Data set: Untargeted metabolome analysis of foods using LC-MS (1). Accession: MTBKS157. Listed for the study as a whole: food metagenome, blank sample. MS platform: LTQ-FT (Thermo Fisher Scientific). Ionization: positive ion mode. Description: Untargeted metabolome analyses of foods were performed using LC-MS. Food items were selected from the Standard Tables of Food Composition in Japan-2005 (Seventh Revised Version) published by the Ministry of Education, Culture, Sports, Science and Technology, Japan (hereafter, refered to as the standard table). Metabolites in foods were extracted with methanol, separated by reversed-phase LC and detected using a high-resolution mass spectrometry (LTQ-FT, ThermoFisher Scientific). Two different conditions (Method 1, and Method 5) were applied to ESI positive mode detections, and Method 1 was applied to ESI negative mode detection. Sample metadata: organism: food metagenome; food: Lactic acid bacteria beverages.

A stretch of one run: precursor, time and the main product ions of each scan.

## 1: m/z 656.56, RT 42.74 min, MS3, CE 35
1) 643.062,"86"
2) 642.415,"607"
3) 639.198,"33"
4) 638.488,"745"
5) 627.543,"95"
6) 623.666,"113"
7) 614.671,"222"
8) 607.223,"194"
9) 599.910,"164"
10) 598.416,"25"
11) 575.452,"593"
12) 571.533,"55"
13) 566.535,"103"
14) 561.720,"358"
15) 558.979,"141"
16) 557.586,"999"
17) 554.429,"81"
18) 552.407,"56"
19) 549.370,"138"
20) 548.499,"48"
21) 547.094,"36"
22) 542.978,"90"
23) 542.358,"997"
24) 528.645,"187"
25) 518.827,"362"
26) 509.337,"120"
27) 504.929,"154"
28) 500.013,"68"
29) 485.435,"77"
30) 435.461,"73"
31) 426.982,"236"
32) 405.484,"38"
33) 391.612,"40"
34) 357.506,"100"
35) 339.206,"75"
36) 324.514,"69"

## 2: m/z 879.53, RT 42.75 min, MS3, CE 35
1) 862.606,"368"
2) 861.658,"171"
3) 860.849,"18"
4) 844.561,"17"
5) 782.481,"29"
6) 781.471,"13"
7) 765.523,"30"
8) 764.531,"17"
9) 747.555,"235"
10) 746.523,"50"
11) 729.555,"27"
12) 635.517,"999"
13) 634.428,"655"
14) 618.448,"152"
15) 617.326,"81"
16) 616.441,"13"
17) 610.402,"75"
18) 609.511,"38"
19) 582.617,"12"
20) 521.330,"16"
21) 513.517,"11"
22) 503.332,"98"
23) 502.324,"61"
24) 481.222,"10"
25) 480.304,"18"
26) 474.229,"20"
27) 366.183,"12"

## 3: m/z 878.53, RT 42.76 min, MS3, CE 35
1) 862.401,"13"
2) 861.514,"327"
3) 860.468,"47"
4) 746.489,"252"
5) 728.728,"14"
6) 718.690,"22"
7) 634.489,"999"
8) 627.504,"11"
9) 617.412,"143"
10) 616.364,"18"
11) 609.313,"25"
12) 599.596,"23"
13) 588.560,"13"
14) 537.314,"25"
15) 520.403,"25"
16) 502.419,"136"
17) 484.585,"21"
18) 480.494,"13"
19) 270.361,"18"

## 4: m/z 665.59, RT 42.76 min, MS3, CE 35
1) 656.783,"257"
2) 652.077,"126"
3) 651.431,"879"
4) 647.716,"999"
5) 643.384,"67"
6) 642.419,"179"
7) 638.903,"301"
8) 629.712,"140"
9) 623.750,"149"
10) 609.453,"215"
11) 608.806,"93"
12) 600.543,"122"
13) 594.989,"85"
14) 584.579,"279"
15) 576.066,"389"
16) 575.343,"819"
17) 573.464,"61"
18) 567.070,"284"
19) 557.727,"753"
20) 551.292,"91"
21) 548.612,"86"
22) 543.989,"120"
23) 542.564,"415"
24) 534.926,"123"
25) 527.790,"250"
26) 509.762,"87"
27) 508.515,"82"
28) 503.566,"69"
29) 500.205,"61"
30) 495.859,"66"
31) 479.398,"79"
32) 475.762,"66"
33) 452.471,"79"
34) 437.401,"67"
35) 237.050,"60"
36) 211.020,"72"

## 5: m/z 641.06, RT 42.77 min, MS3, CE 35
1) 631.826,"22"
2) 627.107,"73"
3) 623.527,"27"
4) 600.419,"22"
5) 584.314,"44"
6) 576.727,"10"
7) 575.527,"999"
8) 566.843,"21"
9) 566.198,"82"
10) 561.644,"106"
11) 557.859,"59"
12) 549.307,"28"
13) 542.226,"81"
14) 525.894,"308"
15) 502.952,"39"
16) 393.821,"15"
17) 211.090,"35"
18) 190.023,"16"

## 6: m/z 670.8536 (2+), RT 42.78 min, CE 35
1) 1141.634,"17"
2) 1140.665,"40"
3) 1071.635,"25"
4) 1043.801,"14"
5) 1042.557,"148"
6) 1041.539,"279"
7) 880.702,"50"
8) 879.537,"474"
9) 878.530,"999"
10) 862.506,"19"
11) 861.366,"38"
12) 781.530,"40"
13) 708.420,"86"
14) 707.377,"258"
15) 689.477,"47"
16) 635.552,"94"
17) 634.453,"422"
18) 604.961,"30"
19) 571.051,"148"
20) 565.267,"18"
21) 560.363,"16"
22) 537.318,"18"
23) 522.301,"21"
24) 521.528,"360"
25) 464.171,"66"
26) 463.181,"172"
27) 445.254,"25"
28) 439.950,"77"
29) 436.262,"37"
30) 435.165,"106"
31) 418.227,"44"
32) 364.179,"17"
33) 319.420,"13"
34) 318.780,"11"
35) 300.071,"141"
36) 255.044,"45"

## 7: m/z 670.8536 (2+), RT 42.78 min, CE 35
1) 1141.728,"19"
2) 1140.717,"34"
3) 1071.671,"16"
4) 1043.485,"42"
5) 1042.568,"137"
6) 1041.582,"212"
7) 880.594,"102"
8) 879.529,"519"
9) 878.547,"999"
10) 861.439,"23"
11) 782.441,"15"
12) 781.431,"29"
13) 709.433,"17"
14) 708.391,"98"
15) 707.407,"217"
16) 689.364,"29"
17) 635.486,"141"
18) 634.458,"349"
19) 605.186,"29"
20) 571.050,"169"
21) 560.373,"22"
22) 537.402,"15"
23) 522.459,"48"
24) 521.549,"347"
25) 464.255,"51"
26) 463.209,"202"
27) 445.212,"17"
28) 440.604,"17"
29) 439.904,"50"
30) 436.277,"18"
31) 435.256,"97"
32) 418.153,"56"
33) 301.070,"17"
34) 300.058,"125"
35) 255.116,"43"
36) 201.029,"28"

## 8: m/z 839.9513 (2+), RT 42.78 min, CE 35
1) 1436.806,"160"
2) 1435.769,"999"
3) 1419.083,"15"
4) 1417.916,"36"
5) 1322.553,"27"
6) 1304.787,"21"
7) 1303.724,"178"
8) 1286.752,"13"
9) 1223.630,"92"
10) 1206.712,"15"
11) 1060.604,"130"
12) 1059.610,"232"
13) 984.648,"34"
14) 943.395,"14"
15) 905.595,"15"
16) 822.899,"39"
17) 821.932,"25"
18) 820.697,"14"
19) 816.649,"28"
20) 804.157,"13"
21) 767.000,"41"
22) 757.983,"28"
23) 734.048,"361"
24) 731.084,"20"
25) 725.411,"61"
26) 718.651,"18"
27) 695.540,"19"
28) 652.523,"566"
29) 643.729,"47"
30) 637.143,"16"
31) 620.422,"33"
32) 604.004,"13"
33) 592.384,"29"
34) 530.306,"31"
35) 478.401,"16"
36) 244.177,"65"

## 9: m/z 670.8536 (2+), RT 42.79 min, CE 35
1) 1141.671,"36"
2) 1043.568,"161"
3) 1042.630,"243"
4) 1041.697,"106"
5) 881.516,"59"
6) 880.491,"524"
7) 879.528,"999"
8) 878.659,"696"
9) 862.609,"32"
10) 861.779,"28"
11) 782.506,"43"
12) 781.502,"26"
13) 709.345,"113"
14) 708.337,"222"
15) 707.401,"132"
16) 636.450,"95"
17) 635.432,"287"
18) 634.437,"307"
19) 605.978,"24"
20) 605.306,"40"
21) 571.915,"128"
22) 571.249,"230"
23) 522.504,"184"
24) 521.811,"320"
25) 465.292,"35"
26) 464.211,"140"
27) 463.146,"242"
28) 440.495,"75"
29) 436.233,"69"
30) 435.253,"99"
31) 419.123,"49"
32) 418.235,"48"
33) 301.124,"63"
34) 300.122,"140"
35) 255.062,"59"
36) 201.092,"42"

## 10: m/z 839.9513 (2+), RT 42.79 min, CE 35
1) 1466.781,"19"
2) 1437.832,"19"
3) 1436.823,"724"
4) 1435.766,"999"
5) 1418.831,"34"
6) 1322.776,"33"
7) 1304.776,"127"
8) 1303.685,"169"
9) 1224.608,"48"
10) 1223.784,"68"
11) 1061.641,"63"
12) 1060.632,"263"
13) 1059.599,"264"
14) 1009.966,"18"
15) 906.698,"35"
16) 828.665,"32"
17) 823.072,"49"
18) 822.090,"43"
19) 819.218,"29"
20) 809.768,"26"
21) 767.129,"137"
22) 753.115,"30"
23) 735.131,"31"
24) 734.172,"746"
25) 725.850,"43"
26) 718.453,"58"
27) 710.575,"17"
28) 695.343,"32"
29) 669.018,"24"
30) 652.661,"703"
31) 643.771,"46"
32) 620.338,"87"
33) 592.413,"45"
34) 530.604,"72"
35) 331.221,"21"
36) 244.185,"104"

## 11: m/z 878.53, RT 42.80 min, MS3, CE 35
1) 861.664,"209"
2) 860.854,"104"
3) 843.697,"14"
4) 781.553,"30"
5) 764.489,"29"
6) 746.536,"294"
7) 634.409,"999"
8) 617.426,"190"
9) 609.523,"73"
10) 537.340,"17"
11) 520.412,"14"
12) 502.398,"157"
13) 484.513,"17"
14) 480.496,"29"
15) 393.417,"10"
16) 270.236,"22"

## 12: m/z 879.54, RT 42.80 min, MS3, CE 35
1) 862.446,"363"
2) 861.577,"191"
3) 765.521,"12"
4) 747.636,"229"
5) 746.810,"137"
6) 729.373,"68"
7) 650.727,"25"
8) 635.519,"999"
9) 634.513,"483"
10) 618.499,"220"
11) 617.552,"136"
12) 610.555,"35"
13) 609.380,"10"
14) 582.507,"41"
15) 581.543,"19"
16) 578.093,"14"
17) 521.350,"25"
18) 520.688,"29"
19) 503.428,"41"
20) 502.477,"74"
21) 481.406,"40"
22) 480.353,"18"
23) 463.488,"22"
24) 458.319,"10"
25) 406.374,"19"
26) 405.313,"16"
27) 383.137,"20"
28) 367.410,"17"
29) 365.405,"44"
30) 349.130,"14"
31) 337.529,"15"
32) 291.929,"24"
33) 252.451,"15"
